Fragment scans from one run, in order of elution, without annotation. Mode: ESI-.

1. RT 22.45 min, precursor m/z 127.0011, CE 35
BEGIN PEAKS
pk 56.0514 12
pk 59.0135 100
pk 90.9729 12
pk 100.9345 9
END PEAKS

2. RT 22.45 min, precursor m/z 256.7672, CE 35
BEGIN PEAKS
pk 59.0135 54
pk 86.8906 13
pk 108.9016 100
pk 171.0098 11
pk 198.0657 11
pk 231.8280 11
pk 242.0084 10
END PEAKS

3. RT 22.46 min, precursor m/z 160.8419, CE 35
BEGIN PEAKS
pk 59.0134 100
pk 60.0169 43
pk 61.9879 47
pk 111.1506 34
pk 149.9998 53
pk 160.8418 59
END PEAKS

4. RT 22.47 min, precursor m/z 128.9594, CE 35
BEGIN PEAKS
pk 53.3333 92
pk 59.5818 92
pk 62.8083 100
pk 64.6418 87
pk 71.0577 82
pk 73.1546 76
pk 77.7644 74
pk 82.6502 73
pk 89.4171 78
pk 98.6407 76
pk 124.4817 91
END PEAKS

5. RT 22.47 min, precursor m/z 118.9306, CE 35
BEGIN PEAKS
pk 59.0135 100
END PEAKS

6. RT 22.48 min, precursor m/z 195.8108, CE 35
BEGIN PEAKS
pk 52.9949 10
pk 93.0973 9
pk 154.1528 11
pk 160.8417 100
pk 195.8103 23
END PEAKS

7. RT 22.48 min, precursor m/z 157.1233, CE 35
BEGIN PEAKS
pk 59.0135 100
END PEAKS

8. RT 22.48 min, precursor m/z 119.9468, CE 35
BEGIN PEAKS
pk 59.0135 100
pk 60.0168 7
END PEAKS

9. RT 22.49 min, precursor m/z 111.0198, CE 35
BEGIN PEAKS
pk 50.5335 98
pk 53.3316 100
pk 59.2930 89
pk 59.9014 99
pk 64.0335 100
pk 68.1871 98
END PEAKS

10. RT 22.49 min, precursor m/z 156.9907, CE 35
BEGIN PEAKS
pk 59.0135 100
END PEAKS

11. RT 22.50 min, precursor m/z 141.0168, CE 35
BEGIN PEAKS
pk 59.0135 100
END PEAKS

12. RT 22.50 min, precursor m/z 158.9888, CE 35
BEGIN PEAKS
pk 59.0135 100
pk 61.0176 5
END PEAKS

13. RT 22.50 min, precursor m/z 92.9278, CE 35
BEGIN PEAKS
pk 59.0135 58
pk 64.0553 53
pk 65.0141 100
pk 68.0965 49
pk 86.0111 46
pk 88.0773 49
END PEAKS

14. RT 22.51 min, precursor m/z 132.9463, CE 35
BEGIN PEAKS
pk 59.0134 100
pk 61.2719 25
pk 62.9110 28
pk 69.3356 22
pk 71.8656 24
pk 77.4295 24
pk 85.5886 28
pk 93.4600 26
pk 117.6288 23
END PEAKS

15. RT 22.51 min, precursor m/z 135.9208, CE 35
BEGIN PEAKS
pk 51.8240 10
pk 53.2232 12
pk 61.9880 100
pk 64.1977 11
pk 64.3562 13
pk 68.3560 13
pk 68.6042 11
pk 77.5564 11
pk 94.5537 12
pk 102.1304 13
pk 118.9000 13
pk 119.7150 14
END PEAKS

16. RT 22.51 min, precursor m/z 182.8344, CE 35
BEGIN PEAKS
pk 88.5212 25
pk 108.9013 100
pk 155.4627 31
pk 156.6948 27
pk 168.1280 24
END PEAKS

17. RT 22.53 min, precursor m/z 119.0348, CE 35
BEGIN PEAKS
pk 59.0135 100
END PEAKS

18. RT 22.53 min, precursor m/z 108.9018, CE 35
BEGIN PEAKS
pk 52.6223 81
pk 53.1938 81
pk 53.8088 99
pk 56.4039 90
pk 57.2443 86
pk 64.1337 73
pk 67.9735 85
pk 79.4827 87
pk 82.3217 92
pk 90.1420 94
pk 107.2304 100
END PEAKS

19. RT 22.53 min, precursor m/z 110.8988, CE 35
BEGIN PEAKS
pk 63.0884 89
pk 71.3886 78
pk 81.4260 98
pk 84.0187 100
END PEAKS

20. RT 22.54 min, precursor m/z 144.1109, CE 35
BEGIN PEAKS
pk 57.0072 44
pk 57.9917 49
pk 59.0134 100
pk 61.9879 94
pk 99.9255 56
pk 118.0349 54
pk 144.1105 95
END PEAKS

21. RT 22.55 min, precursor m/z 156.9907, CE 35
BEGIN PEAKS
pk 59.0135 100
END PEAKS

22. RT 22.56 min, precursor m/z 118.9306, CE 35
BEGIN PEAKS
pk 59.0135 100
END PEAKS

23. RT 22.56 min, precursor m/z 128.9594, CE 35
BEGIN PEAKS
pk 66.1068 76
pk 66.1882 100
pk 110.3363 79
pk 111.7637 89
pk 113.2392 80
pk 120.9603 98
END PEAKS

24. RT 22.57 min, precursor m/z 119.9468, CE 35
BEGIN PEAKS
pk 59.0135 100
pk 60.0168 6
END PEAKS

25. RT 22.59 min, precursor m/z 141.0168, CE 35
BEGIN PEAKS
pk 59.0135 100
END PEAKS

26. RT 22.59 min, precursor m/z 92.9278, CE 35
BEGIN PEAKS
pk 50.6219 49
pk 57.3398 56
pk 59.0134 81
pk 63.5198 47
pk 65.0141 100
END PEAKS

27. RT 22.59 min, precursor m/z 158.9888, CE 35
BEGIN PEAKS
pk 59.0135 100
pk 60.0167 3
pk 61.0176 6
END PEAKS

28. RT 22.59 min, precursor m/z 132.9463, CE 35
BEGIN PEAKS
pk 59.0134 100
pk 59.3038 26
pk 95.5024 25
END PEAKS

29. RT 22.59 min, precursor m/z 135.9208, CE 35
BEGIN PEAKS
pk 61.9880 100
pk 96.8939 15
pk 107.0496 22
pk 131.8674 15
END PEAKS

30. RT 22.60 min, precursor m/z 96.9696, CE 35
BEGIN PEAKS
pk 53.7614 18
pk 54.8302 19
pk 60.9928 100
pk 68.4231 19
pk 68.4794 19
pk 81.3440 20
pk 89.9092 20
pk 91.1382 18
END PEAKS

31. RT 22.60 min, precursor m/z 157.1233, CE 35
BEGIN PEAKS
pk 59.0135 100
END PEAKS

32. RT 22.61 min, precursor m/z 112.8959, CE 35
BEGIN PEAKS
pk 55.7566 88
pk 64.8820 86
pk 68.9954 100
pk 75.6804 76
pk 94.2010 73
pk 95.2605 79
END PEAKS

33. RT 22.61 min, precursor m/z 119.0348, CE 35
BEGIN PEAKS
pk 59.0136 100
END PEAKS

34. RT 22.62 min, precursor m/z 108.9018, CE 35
BEGIN PEAKS
pk 59.1639 100
pk 62.5411 95
pk 67.0897 92
pk 67.1072 86
pk 74.3935 98
pk 95.0436 87
END PEAKS

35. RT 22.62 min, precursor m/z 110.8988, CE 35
BEGIN PEAKS
pk 51.0625 86
pk 58.2221 100
pk 62.7907 78
pk 67.5700 94
pk 75.1233 86
pk 96.0482 83
END PEAKS

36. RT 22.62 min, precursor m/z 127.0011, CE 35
BEGIN PEAKS
pk 55.5988 9
pk 59.0135 100
pk 64.3105 9
pk 64.9628 8
pk 69.9456 10
pk 79.1631 9
pk 92.3632 9
pk 93.5662 10
pk 101.4854 11
END PEAKS

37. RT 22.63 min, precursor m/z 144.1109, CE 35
BEGIN PEAKS
pk 59.9540 51
pk 60.0167 85
pk 61.9879 100
pk 64.0242 50
pk 144.1105 94
END PEAKS

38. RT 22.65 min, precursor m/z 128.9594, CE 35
BEGIN PEAKS
pk 51.0664 100
pk 51.5059 74
pk 54.1918 99
pk 59.4255 78
pk 59.4364 77
pk 60.2649 79
pk 75.3218 81
END PEAKS

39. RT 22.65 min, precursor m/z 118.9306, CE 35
BEGIN PEAKS
pk 59.0135 100
END PEAKS

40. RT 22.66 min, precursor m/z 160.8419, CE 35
BEGIN PEAKS
pk 59.0134 94
pk 60.0167 55
pk 108.0766 58
pk 123.9080 50
pk 160.8415 100
END PEAKS

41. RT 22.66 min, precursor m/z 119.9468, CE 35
BEGIN PEAKS
pk 59.0135 100
pk 60.0169 6
END PEAKS

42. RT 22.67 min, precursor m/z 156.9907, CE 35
BEGIN PEAKS
pk 59.0135 100
END PEAKS

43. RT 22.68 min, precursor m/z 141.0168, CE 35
BEGIN PEAKS
pk 59.0135 100
END PEAKS

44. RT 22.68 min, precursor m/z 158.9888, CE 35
BEGIN PEAKS
pk 59.0135 100
pk 60.0168 3
pk 61.0176 7
END PEAKS

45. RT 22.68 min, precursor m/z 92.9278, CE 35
BEGIN PEAKS
pk 57.5929 53
pk 59.0134 100
pk 63.4134 60
pk 65.0142 96
pk 65.2073 57
pk 65.2206 56
pk 72.3718 54
pk 80.3064 62
pk 86.3615 57
END PEAKS

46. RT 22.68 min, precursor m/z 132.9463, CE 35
BEGIN PEAKS
pk 50.4011 19
pk 51.9105 19
pk 52.8787 18
pk 55.5908 21
pk 59.0135 100
pk 60.0996 22
pk 77.9914 26
pk 129.3393 19
END PEAKS

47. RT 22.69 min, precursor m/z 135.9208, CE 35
BEGIN PEAKS
pk 50.5655 15
pk 55.9892 14
pk 61.9880 100
pk 71.2293 18
pk 86.2521 17
pk 126.1282 17
END PEAKS

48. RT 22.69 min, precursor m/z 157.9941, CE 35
BEGIN PEAKS
pk 59.0135 100
pk 60.0169 29
END PEAKS

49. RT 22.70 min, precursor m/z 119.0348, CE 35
BEGIN PEAKS
pk 59.0135 100
END PEAKS

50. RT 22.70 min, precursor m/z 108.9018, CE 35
BEGIN PEAKS
pk 51.3513 98
pk 51.5221 100
pk 74.8671 98
pk 79.3160 94
END PEAKS

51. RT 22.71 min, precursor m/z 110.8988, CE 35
BEGIN PEAKS
pk 57.8390 85
pk 60.0659 100
pk 64.2652 97
pk 75.2139 96
pk 108.9127 93
END PEAKS

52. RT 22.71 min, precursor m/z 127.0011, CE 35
BEGIN PEAKS
pk 59.0136 100
pk 68.4384 8
pk 70.2459 9
pk 71.3088 10
pk 75.3372 10
pk 75.8361 11
pk 88.2311 10
pk 94.5230 10
pk 111.3892 10
END PEAKS

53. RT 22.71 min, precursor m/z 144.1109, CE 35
BEGIN PEAKS
pk 59.0134 91
pk 61.9880 100
pk 144.1103 70
END PEAKS

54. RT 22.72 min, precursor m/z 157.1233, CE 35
BEGIN PEAKS
pk 59.0135 100
END PEAKS

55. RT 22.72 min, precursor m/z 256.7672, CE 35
BEGIN PEAKS
pk 59.0136 67
pk 104.0357 12
pk 107.9577 13
pk 108.9016 100
pk 116.0307 14
pk 158.1609 16
pk 255.2337 14
END PEAKS

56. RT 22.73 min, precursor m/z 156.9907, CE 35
BEGIN PEAKS
pk 59.0135 100
END PEAKS

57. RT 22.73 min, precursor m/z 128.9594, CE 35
BEGIN PEAKS
pk 63.0014 89
pk 93.0184 95
pk 95.0820 94
pk 116.9691 100
END PEAKS

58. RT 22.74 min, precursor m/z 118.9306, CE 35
BEGIN PEAKS
pk 59.0135 100
END PEAKS

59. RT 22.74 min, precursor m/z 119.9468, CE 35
BEGIN PEAKS
pk 59.0135 100
pk 60.0169 7
END PEAKS

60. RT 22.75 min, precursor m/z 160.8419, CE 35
BEGIN PEAKS
pk 58.0146 37
pk 59.0134 79
pk 60.0167 48
pk 87.9092 43
pk 88.9690 37
pk 146.0450 37
pk 160.8415 100
END PEAKS

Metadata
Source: Vibrio cholerae
Instrument: Thermo Fusion Orbitrap
Material: bacterial cells
Method: hilic neg
Strain: N16961 background
Run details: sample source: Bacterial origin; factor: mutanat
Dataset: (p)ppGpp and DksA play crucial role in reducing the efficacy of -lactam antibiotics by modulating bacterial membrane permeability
